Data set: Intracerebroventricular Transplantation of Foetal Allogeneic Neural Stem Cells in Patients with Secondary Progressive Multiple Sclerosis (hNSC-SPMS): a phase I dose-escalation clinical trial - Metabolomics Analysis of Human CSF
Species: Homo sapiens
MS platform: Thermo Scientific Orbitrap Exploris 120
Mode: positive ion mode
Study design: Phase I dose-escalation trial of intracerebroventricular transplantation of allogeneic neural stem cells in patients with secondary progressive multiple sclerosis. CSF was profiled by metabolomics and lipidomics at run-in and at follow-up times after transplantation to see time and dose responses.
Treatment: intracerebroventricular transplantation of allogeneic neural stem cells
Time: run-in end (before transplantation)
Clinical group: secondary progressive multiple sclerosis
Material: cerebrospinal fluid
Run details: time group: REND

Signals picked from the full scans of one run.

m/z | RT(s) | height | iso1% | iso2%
405.8245 | 229 | 1.4e5 | - | -
68.4951 | 229 | 1.3e5 | - | -
199.9487 | 229 | 1.3e5 | - | -
315.8906 | 229 | 1.1e5 | - | -
200.0005 | 230 | 6.4e5 | - | -
119.0295 | 230 | 6.2e5 | - | -
302.9162 | 230 | 4.9e5 | - | -
296.0379 | 230 | 4.4e5 | - | -
297.8798 | 230 | 4.3e5 | - | -
137.0375 | 230 | 4.1e5 | - | -
121.9580 | 230 | 3.5e5 | - | -
246.8626 | 230 | 3.4e5 | - | -
167.9634 | 230 | 3.4e5 | - | -
165.9829 | 230 | 3.3e5 | - | -
161.4944 | 230 | 3.1e5 | - | -
108.0152 | 230 | 3.1e5 | - | -
248.1477 | 230 | 2.9e5 | - | -
123.9549 | 230 | 2.5e5 | - | -
133.0330 | 230 | 2.5e5 | - | -
101.0119 | 230 | 2.2e5 | - | -
213.0112 | 230 | 2.2e5 | - | -
300.9206 | 230 | 2.1e5 | - | -
132.9552 | 230 | 2.0e5 | - | -
119.5169 | 230 | 2.0e5 | - | -
288.8889 | 230 | 1.7e5 | - | -
252.4006 | 230 | 1.7e5 | - | -
162.9844 | 230 | 1.7e5 | - | -
122.5249 | 230 | 1.6e5 | - | -
761.5884 | 230 | 1.2e5 | - | -
160.9696 | 230 | 1.1e5 | - | -
114.9643 | 230 | 6.4e5 | - | -
142.9591 | 230 | 6.1e5 | - | -
97.9690 | 230 | 5.2e5 | - | -
131.0217 | 230 | 4.2e5 | - | -
139.0411 | 230 | 4.1e5 | - | -
117.0245 | 230 | 3.5e5 | - | -
140.9513 | 230 | 2.9e5 | - | -
407.8196 | 230 | 2.7e5 | - | -
140.9811 | 230 | 2.6e5 | - | -
129.9790 | 230 | 2.4e5 | - | -
169.0059 | 230 | 2.4e5 | - | -
147.9705 | 230 | 2.4e5 | - | -
96.9608 | 230 | 2.2e5 | - | -
239.2370 | 230 | 2.1e5 | - | -
107.5176 | 230 | 2.0e5 | - | -
427.2976 | 230 | 1.9e5 | - | -
84.0809 | 230 | 1.8e5 | - | -
234.4596 | 230 | 1.7e5 | - | -
238.4625 | 230 | 1.7e5 | - | -
152.4891 | 230 | 1.6e5 | - | -
318.7922 | 230 | 1.5e5 | - | -
197.0008 | 230 | 1.3e5 | - | -
69.4940 | 230 | 1.2e5 | - | -
133.0309 | 230 | 1.1e5 | - | -
369.3517 | 230 | 1.1e5 | - | -
137.9641 | 230 | 1.1e5 | - | -
178.9907 | 230 | 6.4e5 | - | -
206.0205 | 230 | 6.0e5 | - | -
119.5230 | 230 | 4.9e5 | - | -
129.5358 | 230 | 4.7e5 | - | -
520.1392 | 230 | 4.2e5 | - | -
157.9738 | 230 | 3.5e5 | - | -
333.0475 | 230 | 2.9e5 | - | -
128.9509 | 230 | 2.9e5 | - | -
300.0552 | 230 | 2.7e5 | - | -
150.0142 | 230 | 2.7e5 | - | -
251.9347 | 230 | 2.6e5 | - | -
113.0295 | 230 | 2.2e5 | - | -
67.9959 | 230 | 2.2e5 | - | -
150.9881 | 230 | 2.2e5 | - | -
249.9572 | 230 | 1.9e5 | - | -
127.9794 | 230 | 1.7e5 | - | -
78.4997 | 230 | 1.6e5 | - | -
196.9967 | 230 | 1.5e5 | - | -
166.0041 | 230 | 1.4e5 | - | -
87.5096 | 230 | 1.3e5 | - | -
125.5296 | 230 | 5.1e5 | - | -
224.9885 | 230 | 3.0e5 | - | -
168.9987 | 230 | 3.0e5 | - | -
359.8188 | 230 | 2.9e5 | - | -
150.9958 | 230 | 2.8e5 | - | -
259.8942 | 230 | 1.1e5 | - | -
202.5093 | 230 | 8.0e4 | - | -
108.0231 | 231 | 6.5e5 | - | -
83.0605 | 231 | 4.9e5 | - | -
521.1358 | 231 | 2.7e5 | - | -
98.0147 | 231 | 2.3e5 | - | -
113.5280 | 231 | 1.7e5 | - | -
172.9906 | 231 | 1.5e5 | - | -
105.0164 | 231 | 4.6e5 | - | -
119.5280 | 231 | 2.9e5 | - | -
249.9390 | 231 | 2.6e5 | - | -
77.0011 | 231 | 2.3e5 | - | -
131.0234 | 231 | 2.2e5 | - | -
456.1682 | 231 | 1.9e5 | - | -
78.5005 | 231 | 1.6e5 | - | -
110.0337 | 231 | 1.5e5 | - | -
90.5102 | 231 | 1.4e5 | - | -
117.0280 | 231 | 1.3e5 | - | -
296.5379 | 231 | 1.3e5 | - | -
138.9801 | 231 | 1.0e5 | - | -
160.9644 | 231 | 9.6e4 | - | -
166.9907 | 231 | 2.3e5 | - | -
72.9372 | 231 | 1.8e5 | - | -
131.0321 | 231 | 1.4e5 | - | -
480.1573 | 231 | 1.1e5 | - | -
226.9660 | 231 | 7.6e4 | - | -
138.4800 | 231 | 4.0e5 | - | -
117.0260 | 231 | 2.2e5 | - | -
333.5476 | 231 | 1.5e5 | - | -
158.9932 | 231 | 1.3e5 | - | -
338.3418 | 231 | 1.2e5 | - | -
199.0294 | 231 | 9.7e4 | - | -
130.9665 | 231 | 8.9e4 | - | -
190.0713 | 231 | 7.6e4 | - | -
117.5301 | 232 | 3.3e5 | - | -
125.9642 | 232 | 2.5e5 | - | -
193.5040 | 232 | 1.9e5 | - | -
227.9437 | 232 | 9.3e4 | - | -
252.4600 | 232 | 1.6e5 | - | -
193.9990 | 232 | 1.0e5 | - | -
176.9719 | 232 | 8.7e4 | - | -
555.1764 | 232 | 2.2e5 | - | -
193.9891 | 232 | 2.2e5 | - | -
221.9938 | 232 | 9.1e4 | - | -
132.0037 | 233 | 2.7e5 | - | -
429.0888 | 233 | 1.2e5 | - | -
147.9837 | 233 | 1.1e5 | - | -
173.0301 | 233 | 5.0e5 | - | -
115.5224 | 233 | 1.1e5 | - | -
273.0969 | 233 | 1.2e5 | - | -
575.1056 | 233 | 1.1e5 | - | -
89.0025 | 233 | 8.0e4 | - | -
953.7630 | 233 | 1.4e5 | - | -
320.8837 | 233 | 1.1e5 | - | -
170.9610 | 233 | 1.0e5 | - | -
835.8565 | 234 | 3.2e5 | - | -
891.9088 | 234 | 2.4e5 | - | -
891.4472 | 234 | 2.4e5 | - | -
953.8349 | 234 | 2.2e5 | - | -
835.1060 | 234 | 2.0e5 | 82 | -
131.9299 | 234 | 1.9e5 | - | -
213.9829 | 234 | 1.6e5 | - | -
595.1559 | 234 | 1.3e5 | - | -
174.9534 | 234 | 4.8e5 | - | -
318.8866 | 234 | 4.0e5 | - | -
835.9815 | 234 | 3.0e5 | - | -
953.9061 | 234 | 3.0e5 | - | -
835.0434 | 234 | 2.6e5 | - | -
174.9567 | 234 | 1.2e5 | - | -
955.1923 | 234 | 5.0e5 | - | -
891.7132 | 234 | 3.1e5 | - | -
834.7945 | 234 | 2.3e5 | - | -
890.1802 | 234 | 1.5e5 | 188 | -
934.8252 | 234 | 1.2e5 | - | -
299.0618 | 234 | 8.4e4 | - | -
955.0490 | 234 | 4.2e5 | - | -
891.5801 | 234 | 4.1e5 | - | -
955.2641 | 234 | 3.4e5 | - | -
890.3795 | 234 | 2.8e5 | - | -
119.0294 | 234 | 2.6e5 | - | -
890.7796 | 234 | 2.5e5 | - | -
836.0435 | 234 | 2.2e5 | - | -
890.5795 | 234 | 2.1e5 | - | -
836.1693 | 234 | 1.7e5 | - | -
872.5725 | 234 | 1.5e5 | - | -
959.0422 | 234 | 1.4e5 | - | -
891.5132 | 235 | 4.7e5 | - | -
835.9187 | 235 | 3.6e5 | - | -
835.7940 | 235 | 3.5e5 | - | -
834.9210 | 235 | 3.1e5 | - | -
786.0433 | 235 | 2.4e5 | - | -
110.5416 | 235 | 1.2e5 | - | -
155.9746 | 235 | 9.3e4 | - | -
108.5177 | 235 | 8.5e4 | - | -
891.6456 | 235 | 3.1e5 | - | -
953.9782 | 235 | 2.9e5 | - | -
834.9837 | 235 | 2.9e5 | - | -
92.5035 | 235 | 1.3e5 | - | -
241.8839 | 235 | 9.9e4 | - | -
890.4462 | 235 | 3.4e5 | - | -
891.3801 | 235 | 3.2e5 | - | -
890.3127 | 235 | 3.1e5 | 51 | -
955.1209 | 235 | 2.9e5 | - | -
954.1928 | 235 | 2.1e5 | - | -
786.6288 | 235 | 1.6e5 | - | -
140.9618 | 235 | 6.8e4 | - | -
891.8470 | 235 | 1.8e5 | - | -
282.9104 | 236 | 2.6e5 | - | -
890.6469 | 236 | 2.3e5 | - | -
98.0162 | 236 | 1.1e5 | - | -
786.5707 | 236 | 9.9e4 | - | -
786.6886 | 236 | 1.4e5 | - | -
103.9556 | 236 | 6.8e4 | - | -
786.8655 | 236 | 2.6e5 | - | -
894.9731 | 236 | 6.5e4 | - | -
835.2320 | 237 | 7.9e4 | - | -
123.9549 | 237 | 6.7e4 | - | -
247.9433 | 237 | 6.1e4 | - | -
835.7311 | 237 | 2.2e5 | 56 | -
